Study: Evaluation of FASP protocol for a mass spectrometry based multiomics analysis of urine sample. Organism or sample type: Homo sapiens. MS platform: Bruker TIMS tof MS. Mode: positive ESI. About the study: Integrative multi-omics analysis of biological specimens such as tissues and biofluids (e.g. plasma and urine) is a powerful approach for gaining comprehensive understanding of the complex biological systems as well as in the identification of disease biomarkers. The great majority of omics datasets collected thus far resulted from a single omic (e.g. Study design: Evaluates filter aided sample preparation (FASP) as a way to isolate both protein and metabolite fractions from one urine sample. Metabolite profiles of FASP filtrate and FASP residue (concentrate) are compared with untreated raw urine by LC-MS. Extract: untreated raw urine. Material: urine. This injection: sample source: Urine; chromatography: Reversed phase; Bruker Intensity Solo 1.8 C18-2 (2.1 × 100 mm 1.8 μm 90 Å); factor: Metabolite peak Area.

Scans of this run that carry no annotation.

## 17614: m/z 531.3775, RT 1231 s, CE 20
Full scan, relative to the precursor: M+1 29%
++++ [> 70 %]: 531.3790. ++ [10–30 %]: 464.3866; 226.9478; 465.3907. + [≤ 10 %]: 485.3356; 464.3630; 294.0178; 41.9664; 184.9713; 193.9881; 211.1326; 211.1783; 272.7458; 293.0827; 340.0128; 395.4518; 409.2505; 414.8433; 417.2220; 484.3188; 529.8365.

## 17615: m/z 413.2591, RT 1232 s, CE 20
++++ [> 70 %]: 142.9366. +++ [30–70 %]: 413.2602. ++ [10–30 %]: 357.1392; 61.0395; 291.2269; 209.1138; 190.0181; 211.9555; 302.1437; 227.1216. + [≤ 10 %]: 143.8267; 83.0321; 88.0909; 102.8854; 119.8580; 198.0547; 207.1459; 208.1379; 213.1839; 222.2699; 256.7438; 294.2733; 319.1965; 366.9607; 385.1030; 397.3638.

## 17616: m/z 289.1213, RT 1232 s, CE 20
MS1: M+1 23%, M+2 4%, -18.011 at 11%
++++ [> 70 %]: 289.1226. ++ [10–30 %]: 46.0740. + [≤ 10 %]: 90.0756; 214.9315; 245.1766.

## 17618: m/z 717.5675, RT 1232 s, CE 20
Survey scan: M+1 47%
++++ [> 70 %]: 717.5676. +++ [30–70 %]: 349.2291; 349.1945; 351.2076. ++ [10–30 %]: 225.1078; 350.2342; 350.1948. + [≤ 10 %]: 184.0726; 699.5259; 483.1297; 715.5304; 471.2234; 689.4266; 352.2233; 389.2007; 445.2846; 647.5403; 209.1121; 643.5306; 445.9588; 513.9421; 715.5074; 650.0903; 715.4484; 535.4412; 669.5566; 461.3205; 352.0330.

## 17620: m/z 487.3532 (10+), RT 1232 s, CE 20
++++ [> 70 %]: 487.3534; 424.3905. ++ [10–30 %]: 442.4021; 158.1322; 46.0649; 443.4025; 43.0610; 153.1431; 444.3993; 46.0790; 176.1428; 120.0631; 168.1719; 45.0331; 370.3459; 44.9782; 425.3928; 142.0974; 426.3948. + [≤ 10 %]: 315.1851; 426.3696; 166.0912; 489.3097; 489.2885; 143.1057; 266.2817; 262.0756; 420.1739.

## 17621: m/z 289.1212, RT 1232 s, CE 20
++++ [> 70 %]: 289.1220. +++ [30–70 %]: 247.1941. ++ [10–30 %]: 184.9782; 220.2005; 175.9871. + [≤ 10 %]: 184.9969; 91.9680; 102.1216; 111.0723; 111.9536; 143.8267; 183.0099; 190.0375; 192.0840; 195.9413; 275.3425.

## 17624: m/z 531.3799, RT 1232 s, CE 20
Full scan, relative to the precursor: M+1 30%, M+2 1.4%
++++ [> 70 %]: 531.3784. ++ [10–30 %]: 464.3794. + [≤ 10 %]: 355.1466; 491.0762; 359.2035; 463.3441; 357.1450; 529.4072; 105.9173; 129.0014; 150.0160; 171.0273; 180.2309; 203.8295; 229.1243; 233.0882; 260.1042; 260.2842; 288.2461; 293.9929; 319.6656; 337.8599; 346.8166; 368.4224; 395.6643; 421.3318; 455.9882; 500.8881.

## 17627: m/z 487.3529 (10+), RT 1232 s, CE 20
++++ [> 70 %]: 424.3916; 46.0644; 487.3535. +++ [30–70 %]: 425.3955; 442.3988; 57.0692. ++ [10–30 %]: 158.1349; 443.4038; 343.2521; 426.1724; 489.4243; 69.0701; 176.1400; 427.3600; 444.4126; 489.2979. + [≤ 10 %]: 489.3572; 402.2247; 447.3403; 420.1677; 149.0172; 162.1104; 375.2472; 424.5022; 426.4129; 295.1974; 53.0011; 425.7562.

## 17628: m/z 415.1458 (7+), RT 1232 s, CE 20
++++ [> 70 %]: 59.9899. +++ [30–70 %]: 45.0322; 121.0636; 57.0673; 172.0338; 177.1088; 417.2866; 142.9362; 41.0379; 415.1472; 356.0627; 171.0030; 116.0514. ++ [10–30 %]: 418.0346; 417.0395; 660.0015; 303.1503; 173.1177; 417.2560; 209.4420. + [≤ 10 %]: 288.2808; 466.6624; 497.2715; 506.9354; 536.8856; 566.3330; 629.2490; 726.9379.

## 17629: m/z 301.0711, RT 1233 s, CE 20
++++ [> 70 %]: 174.3198; 72.0871. +++ [30–70 %]: 59.9892. ++ [10–30 %]: 165.1002; 167.2397; 186.6166; 203.1120.

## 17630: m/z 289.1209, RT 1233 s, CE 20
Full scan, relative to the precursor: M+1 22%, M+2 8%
++++ [> 70 %]: 289.1216. +++ [30–70 %]: 40.9635; 71.0595. + [≤ 10 %]: 82.9162; 121.8485; 127.9183; 156.8255; 205.9871; 255.0994.

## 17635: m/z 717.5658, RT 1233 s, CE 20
++++ [> 70 %]: 717.5663. +++ [30–70 %]: 349.2307. ++ [10–30 %]: 351.2048; 349.1939; 186.1276; 219.2076; 109.0998. + [≤ 10 %]: 351.2249; 350.2321; 59.0483; 263.1265; 350.1938; 73.0098; 205.1893; 259.0881; 350.1024; 354.3141; 515.3960; 225.1122; 352.2086; 514.9457; 121.0970; 155.0203; 683.3982; 564.4341; 315.2100; 369.3437; 494.2926.

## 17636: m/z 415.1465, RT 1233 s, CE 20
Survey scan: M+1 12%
++++ [> 70 %]: 142.9343. +++ [30–70 %]: 45.0331; 117.0675; 357.1433; 213.9554; 121.0635. ++ [10–30 %]: 60.9498; 67.9139; 203.8092; 314.2734; 342.2189; 349.3266; 365.0093; 371.0880; 376.2103.

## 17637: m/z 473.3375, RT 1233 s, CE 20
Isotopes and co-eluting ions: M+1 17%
++++ [> 70 %]: 473.3357. ++ [10–30 %]: 164.9181; 148.1107; 57.0721; 71.0844; 59.9902; 425.8468. + [≤ 10 %]: 415.1448; 335.1461; 410.3831; 194.8297; 195.9413; 199.8993; 212.2463; 278.7328; 311.3380; 342.0968; 394.1994; 399.3338; 403.8504; 417.4307; 444.6815.

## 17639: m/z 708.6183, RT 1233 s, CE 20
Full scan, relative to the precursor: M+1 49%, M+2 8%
++++ [> 70 %]: 46.0645. ++ [10–30 %]: 369.3453; 370.3485; 708.6132; 706.5646; 205.1913; 46.0751; 575.2775; 341.2047; 641.5005; 217.1938; 296.2227; 177.1611. + [≤ 10 %]: 161.1281; 552.3242; 247.2381; 147.1119; 177.1127; 325.3042; 405.2916; 695.6149; 661.5093; 343.1880; 439.1939; 234.2246; 295.2226; 497.0360; 706.5316.

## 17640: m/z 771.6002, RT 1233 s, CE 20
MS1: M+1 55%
++++ [> 70 %]: 771.5953. +++ [30–70 %]: 703.5506; 335.2132; 184.0726. ++ [10–30 %]: 369.3524; 265.2447; 493.3434; 399.1678; 464.3799; 513.3461; 239.1459; 702.5380; 769.5741; 189.1593; 489.3443; 758.5524; 170.9800; 515.3535; 516.3774; 336.2156; 722.4771; 386.2477; 149.1261; 761.5770; 247.1339; 333.1956; 482.3811; 568.2807.

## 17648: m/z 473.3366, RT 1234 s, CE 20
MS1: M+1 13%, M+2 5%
++++ [> 70 %]: 473.3399. ++ [10–30 %]: 57.0700; 413.2573; 305.9695; 365.9891; 414.1336. + [≤ 10 %]: 415.1515; 424.3919; 48.0425; 105.0875; 156.1609; 171.1773; 200.2327; 208.9391; 265.2037; 268.7115; 274.7430; 290.2188; 324.3332; 411.0585; 419.9779; 423.0434; 442.2455; 463.4356.

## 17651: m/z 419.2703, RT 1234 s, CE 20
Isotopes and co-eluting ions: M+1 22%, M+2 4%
++++ [> 70 %]: 419.2699. + [≤ 10 %]: 171.0603; 294.1356; 58.0737; 281.9915; 143.0620; 407.7664; 155.0647.

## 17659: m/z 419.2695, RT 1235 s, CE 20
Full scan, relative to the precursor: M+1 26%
++++ [> 70 %]: 419.2695. + [≤ 10 %]: 57.0704; 43.0534; 342.2592; 60.0440.

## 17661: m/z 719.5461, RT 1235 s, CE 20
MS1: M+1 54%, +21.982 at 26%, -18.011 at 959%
++++ [> 70 %]: 717.5665; 717.5311. +++ [30–70 %]: 349.2267; 351.2073; 59.0593; 349.1942. ++ [10–30 %]: 40.9597; 349.4091; 195.0975; 350.2327; 353.2239; 184.0726; 479.3376; 700.5408. + [≤ 10 %]: 352.2141; 369.3406; 545.4039; 333.1990; 717.3757; 312.2182; 351.2336; 489.3480; 553.5060; 505.4049; 350.1953; 352.7942; 631.4609; 353.2932.

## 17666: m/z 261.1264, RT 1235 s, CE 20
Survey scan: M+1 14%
++++ [> 70 %]: 261.1274. + [≤ 10 %]: 72.0980; 91.1018; 100.9717; 124.9774; 128.1317; 177.0045; 188.8390; 209.2550; 239.8871.

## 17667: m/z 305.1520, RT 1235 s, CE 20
++++ [> 70 %]: 305.1518. ++ [10–30 %]: 58.0643; 44.0514; 92.0554. + [≤ 10 %]: 135.1146; 91.0526; 212.2331; 55.0527; 129.9834; 148.1165.

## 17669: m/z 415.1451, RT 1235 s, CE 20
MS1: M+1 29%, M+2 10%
++++ [> 70 %]: 57.0695. +++ [30–70 %]: 142.9364; 211.9603; 227.1275; 399.2149; 116.0495; 301.1314; 286.1204. ++ [10–30 %]: 179.9884; 271.1517; 144.9398. + [≤ 10 %]: 348.4166; 108.9408; 133.0510; 154.0313; 175.0818; 212.1387; 291.8624; 296.2610; 352.9256; 394.6646; 400.3709; 400.8491; 412.0980.

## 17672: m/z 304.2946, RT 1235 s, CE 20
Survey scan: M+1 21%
++++ [> 70 %]: 58.0644; 304.2938. +++ [30–70 %]: 59.0686; 212.2336; 43.0672. ++ [10–30 %]: 90.9775; 62.9800. + [≤ 10 %]: 91.0514; 44.9563; 103.8810; 135.8265; 155.1569; 174.7845; 192.1711; 199.9482; 205.2276; 237.7473; 238.8391; 283.8414.

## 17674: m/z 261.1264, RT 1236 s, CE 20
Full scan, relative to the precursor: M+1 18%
++++ [> 70 %]: 261.1255. + [≤ 10 %]: 57.0601; 143.0699; 145.0489; 54.0362; 73.8852; 132.8553; 148.8901; 162.8300; 180.0158; 189.0464; 197.9131; 205.1127.

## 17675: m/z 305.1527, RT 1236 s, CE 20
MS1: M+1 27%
++++ [> 70 %]: 305.1521. ++ [10–30 %]: 58.0638; 212.2364; 58.0717; 65.0375; 91.0534. + [≤ 10 %]: 61.0381; 213.2367; 151.9651; 58.9541; 92.1006; 98.1333; 109.9801; 115.8823; 128.1691; 129.8453; 139.8900; 211.2240.

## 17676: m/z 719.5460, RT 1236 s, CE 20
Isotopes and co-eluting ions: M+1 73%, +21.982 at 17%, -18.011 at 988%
++++ [> 70 %]: 719.5464; 349.2288. +++ [30–70 %]: 717.5271; 717.5667; 351.2082; 349.1930. ++ [10–30 %]: 350.1950; 237.1084; 353.2219; 40.9607; 161.1317; 124.9366; 270.9785; 631.4581; 296.2850; 350.2431. + [≤ 10 %]: 195.0972; 279.1628; 333.2021; 136.0501; 207.0941; 299.2744; 353.1683; 335.2158; 59.0594; 349.1741; 161.1438; 318.2344.

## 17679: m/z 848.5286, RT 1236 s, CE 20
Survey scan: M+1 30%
++++ [> 70 %]: 780.5391; 848.5278. +++ [30–70 %]: 146.9793; 783.5513; 597.4764; 722.4670; 575.4910; 782.5609; 781.5356. ++ [10–30 %]: 577.5057; 494.2617; 768.5854; 721.4700; 206.0530; 207.1458; 828.5532; 467.2428; 663.5518; 739.5556; 781.5993; 308.2566; 576.5179; 406.1527; 782.5350; 435.9285; 723.4836; 599.5012; 644.9236.

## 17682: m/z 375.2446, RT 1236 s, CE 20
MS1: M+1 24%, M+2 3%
++++ [> 70 %]: 375.2444. + [≤ 10 %]: 249.1061; 251.1156; 43.0537; 238.9515; 214.1400; 298.3037; 134.0136; 370.7800.

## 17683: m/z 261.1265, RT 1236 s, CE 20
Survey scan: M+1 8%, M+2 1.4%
++++ [> 70 %]: 261.1272. + [≤ 10 %]: 55.9804; 56.9797; 70.9958; 146.9022; 228.9935.

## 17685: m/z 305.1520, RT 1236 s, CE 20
++++ [> 70 %]: 305.1519. +++ [30–70 %]: 212.2349. ++ [10–30 %]: 58.0633; 91.0529; 72.0807; 43.0536; 85.9988. + [≤ 10 %]: 106.1214; 58.0696; 191.0850; 61.0363; 162.7839; 40.9272; 47.4279; 269.5702.

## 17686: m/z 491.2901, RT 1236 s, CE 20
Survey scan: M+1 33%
++++ [> 70 %]: 491.2903. ++ [10–30 %]: 46.0661; 312.2920; 365.1502; 405.1899; 325.0236. + [≤ 10 %]: 426.3845; 63.0112; 94.8587; 120.8374; 127.8294; 172.1081; 206.7841; 211.8046; 266.8032; 371.3636; 413.3305; 424.7164; 434.0798; 439.1572; 439.2889; 447.2904; 472.2404.

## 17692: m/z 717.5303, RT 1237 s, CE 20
++++ [> 70 %]: 717.5331. +++ [30–70 %]: 349.1931; 351.2072. ++ [10–30 %]: 349.2257; 177.1611; 350.1992; 247.2414; 274.1772; 350.2330; 40.9606. + [≤ 10 %]: 654.6028; 715.4193; 237.1028; 294.9362; 149.0567; 309.9811; 348.1787; 715.5374; 195.1003; 644.4597; 466.4176; 504.3158; 577.4095; 189.1609; 677.8057; 631.4548; 715.5037; 653.4374.

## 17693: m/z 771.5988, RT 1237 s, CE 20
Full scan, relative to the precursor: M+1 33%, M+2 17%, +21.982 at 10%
++++ [> 70 %]: 771.5941. +++ [30–70 %]: 703.5505; 769.5817. ++ [10–30 %]: 489.3495; 494.3906; 135.1149; 704.5563; 184.0712; 62.9822; 247.2387; 195.0953; 164.9906; 265.9595; 335.2306; 513.3436; 406.2255; 578.5010; 335.2135. + [≤ 10 %]: 577.5150; 515.3611; 146.9789; 573.4209; 575.5009; 759.5659; 769.7103; 663.5557; 702.5414; 403.2355.

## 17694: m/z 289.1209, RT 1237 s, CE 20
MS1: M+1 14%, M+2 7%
++++ [> 70 %]: 193.1620; 201.1030; 203.9888. ++ [10–30 %]: 83.0436; 87.9641; 111.0375; 167.0202; 189.9291; 238.1279; 244.9748; 252.1358; 274.7638.

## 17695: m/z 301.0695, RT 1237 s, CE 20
++++ [> 70 %]: 88.0715; 71.0849. +++ [30–70 %]: 136.1895; 136.0821. ++ [10–30 %]: 60.0014; 71.1615; 85.3728; 91.6818; 97.7849; 103.8570; 104.0493; 110.3859; 112.0434; 143.4104; 144.5684.

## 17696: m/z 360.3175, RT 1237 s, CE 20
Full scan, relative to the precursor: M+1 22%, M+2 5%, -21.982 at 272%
++++ [> 70 %]: 360.3159. +++ [30–70 %]: 231.9662; 117.0561; 319.0779; 116.0511. ++ [10–30 %]: 239.9644; 207.9853. + [≤ 10 %]: 170.8074; 74.9441; 81.0873; 158.1193; 177.2115; 204.8787; 207.8296; 299.3476; 313.9169; 328.7867; 340.2678; 342.3352; 347.3788.

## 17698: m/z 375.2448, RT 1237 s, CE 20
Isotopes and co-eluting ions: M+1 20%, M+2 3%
++++ [> 70 %]: 375.2443. + [≤ 10 %]: 303.0954; 197.1399; 52.9987; 359.3117; 249.1048; 134.9983; 273.2137; 294.1465; 276.9405.

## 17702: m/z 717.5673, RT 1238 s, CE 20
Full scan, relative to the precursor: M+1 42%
++++ [> 70 %]: 717.5661. +++ [30–70 %]: 349.2277; 349.1941; 351.2080. ++ [10–30 %]: 333.1971; 350.2350. + [≤ 10 %]: 350.1984; 40.9596; 431.2318; 81.0673; 541.5314; 650.4348; 715.5871; 466.3901; 461.2395; 715.4859; 379.1693; 573.4803; 671.4990; 715.5156; 463.2766; 602.4050; 537.4899; 647.5538; 715.5414; 335.0128; 507.3676; 352.9743.

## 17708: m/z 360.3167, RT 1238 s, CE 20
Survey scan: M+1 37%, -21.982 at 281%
++++ [> 70 %]: 360.3139. +++ [30–70 %]: 90.9832; 57.0687; 88.0218; 91.0520. ++ [10–30 %]: 314.9372. + [≤ 10 %]: 69.0141; 72.0152; 81.9800; 112.8635; 134.8464; 159.0654; 205.0025; 211.8847; 245.8070; 285.0927; 302.2835; 344.2689; 347.0039.

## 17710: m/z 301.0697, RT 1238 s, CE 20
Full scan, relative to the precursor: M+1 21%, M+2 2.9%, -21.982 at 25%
++++ [> 70 %]: 257.1245; 45.0321. ++ [10–30 %]: 48.0774; 66.0105; 111.0624; 188.0924; 225.7892; 237.7521; 269.9858; 286.1126; 289.9912.

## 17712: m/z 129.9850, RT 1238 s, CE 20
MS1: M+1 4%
++++ [> 70 %]: 43.5594; 51.6009; 52.4102; 55.4267; 57.2791; 76.7289; 97.0402; 116.7943; 117.2619; 126.8645.

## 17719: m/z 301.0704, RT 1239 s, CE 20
++++ [> 70 %]: 284.2524. +++ [30–70 %]: 301.0682; 239.1716. ++ [10–30 %]: 130.7334; 48.1232; 48.7357; 60.1841; 60.9817; 67.7120; 71.7807.

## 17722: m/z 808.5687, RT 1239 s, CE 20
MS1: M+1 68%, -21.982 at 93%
++++ [> 70 %]: 146.9791; 808.5664. +++ [30–70 %]: 603.5316. ++ [10–30 %]: 604.5302; 806.5537; 625.5108; 780.5370; 137.1287; 125.0545; 600.4969; 623.4886; 599.4953; 556.4130; 747.4870; 500.4268; 354.8945; 624.5624; 229.0742; 441.2186; 443.2532; 703.5590. + [≤ 10 %]: 624.5345; 605.5051; 749.4978; 749.5202; 782.5629; 268.2662; 601.5103.

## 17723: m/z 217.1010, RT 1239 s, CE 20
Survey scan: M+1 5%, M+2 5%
++++ [> 70 %]: 136.9018. ++ [10–30 %]: 56.0557; 44.0170; 53.9021; 63.9881; 67.8906; 106.1277; 114.8997; 136.9223; 140.9665; 146.8184; 151.0497; 178.0746; 212.1707.

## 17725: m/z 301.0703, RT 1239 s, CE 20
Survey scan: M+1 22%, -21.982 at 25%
++++ [> 70 %]: 241.0621; 199.0574. ++ [10–30 %]: 54.8921; 95.8656; 154.1562; 241.0009; 244.7510; 261.0988; 268.1347; 275.0974; 296.1366; 298.3423; 298.7170.

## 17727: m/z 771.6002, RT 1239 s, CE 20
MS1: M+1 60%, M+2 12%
++++ [> 70 %]: 771.5960. +++ [30–70 %]: 769.5870; 335.2115; 195.0977; 769.6251; 490.3247; 265.2553; 597.6187; 703.5529; 704.5615. ++ [10–30 %]: 150.1339; 721.4694; 770.0767; 90.9770; 168.9597; 465.3858; 405.2151; 406.2254; 769.5483; 489.3463; 483.3301; 371.1548; 371.3545; 431.2002; 702.5292; 431.1148; 336.2178; 597.4825.

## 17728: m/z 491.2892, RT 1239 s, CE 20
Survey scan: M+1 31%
++++ [> 70 %]: 491.2915. ++ [10–30 %]: 81.0686; 386.1683; 46.0635; 355.1471; 226.9451; 357.1454; 446.0550. + [≤ 10 %]: 377.2550; 415.0386; 129.0442; 153.0225; 190.0158; 206.9966; 284.9918; 393.4322; 400.8428; 410.3705; 451.9562; 474.2167.

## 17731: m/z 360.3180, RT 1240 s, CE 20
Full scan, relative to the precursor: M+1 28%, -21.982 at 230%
++++ [> 70 %]: 360.3155. +++ [30–70 %]: 116.0514; 46.0634; 158.0188; 229.9646. ++ [10–30 %]: 268.3047; 292.0106. + [≤ 10 %]: 122.0707; 137.0179; 152.1023; 182.7867; 211.8458; 243.8396; 258.0803; 262.2531; 269.8567; 291.9000; 296.8619; 298.7496; 316.2380; 333.8964; 354.4212.

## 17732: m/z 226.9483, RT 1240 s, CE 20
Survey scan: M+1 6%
++++ [> 70 %]: 70.0639. +++ [30–70 %]: 46.9861. ++ [10–30 %]: 57.9519; 153.9221; 163.8102; 185.2322; 202.9530; 223.2410.

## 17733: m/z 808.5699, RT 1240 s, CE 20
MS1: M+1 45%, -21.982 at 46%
++++ [> 70 %]: 146.9785; 808.5663. +++ [30–70 %]: 184.0699; 603.5273. ++ [10–30 %]: 806.5539; 369.3533; 623.4914; 593.3503; 276.1955; 806.6330; 780.5372; 124.9980; 748.4791; 441.2575; 625.5090. + [≤ 10 %]: 782.5575; 806.5014; 165.1262; 651.5654; 185.0761; 465.2332; 603.5474; 136.1175; 527.3666; 624.4839; 650.5720; 751.8918; 367.1082.
